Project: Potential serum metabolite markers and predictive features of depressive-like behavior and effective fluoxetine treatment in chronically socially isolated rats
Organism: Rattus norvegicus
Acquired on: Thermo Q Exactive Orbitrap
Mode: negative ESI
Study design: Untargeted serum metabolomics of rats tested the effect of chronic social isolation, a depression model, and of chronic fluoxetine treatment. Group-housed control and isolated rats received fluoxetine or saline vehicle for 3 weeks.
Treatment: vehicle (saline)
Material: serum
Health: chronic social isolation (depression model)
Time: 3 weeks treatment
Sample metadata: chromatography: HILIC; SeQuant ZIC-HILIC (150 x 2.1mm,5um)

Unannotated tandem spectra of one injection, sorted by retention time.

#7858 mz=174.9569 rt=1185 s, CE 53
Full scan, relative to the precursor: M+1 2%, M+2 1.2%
mz <- c(51.036, 90.972, 118.968, 146.962)
h <- c(6, 52, 95, 100)

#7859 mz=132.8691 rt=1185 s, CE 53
mz <- c(50.018, 50.020, 72.919, 76.033, 129.056, 132.869)
h <- c(9, 8, 11, 11, 12, 100)

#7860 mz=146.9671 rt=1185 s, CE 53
mz <- c(61.988, 89.025, 92.026, 102.950, 106.939)
h <- c(100, 6, 4, 4, 4)

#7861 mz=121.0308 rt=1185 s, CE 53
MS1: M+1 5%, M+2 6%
mz <- c(65.313, 66.276, 66.396, 74.889, 121.031)
h <- c(24, 21, 23, 26, 100)

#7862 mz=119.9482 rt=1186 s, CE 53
mz <- c(54.789, 61.988, 62.466, 72.569, 74.870, 82.687, 111.633)
h <- c(15, 100, 14, 17, 15, 18, 18)

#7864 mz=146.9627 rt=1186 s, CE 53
mz <- c(61.988, 87.961, 89.025, 118.967)
h <- c(100, 5, 9, 5)

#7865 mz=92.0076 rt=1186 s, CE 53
mz <- c(63.604, 85.828)
h <- c(100, 99)

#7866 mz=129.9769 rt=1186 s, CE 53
mz <- c(58.961, 61.988, 70.369, 82.012, 100.283)
h <- c(47, 100, 61, 63, 53)

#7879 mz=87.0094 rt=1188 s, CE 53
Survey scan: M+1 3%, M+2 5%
mz <- c(53.094, 62.938, 87.009)
h <- c(23, 22, 100)

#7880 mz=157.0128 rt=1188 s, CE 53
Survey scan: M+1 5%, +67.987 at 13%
mz <- c(57.654, 58.401, 59.112, 62.525, 70.043, 77.851, 89.025, 146.528)
h <- c(14, 16, 19, 15, 17, 18, 100, 18)

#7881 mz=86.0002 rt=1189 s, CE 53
mz <- c(76.356, 86.000)
h <- c(60, 100)

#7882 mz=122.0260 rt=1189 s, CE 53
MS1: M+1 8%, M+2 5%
mz <- c(61.988, 91.972, 94.031, 122.026)
h <- c(82, 66, 98, 100)
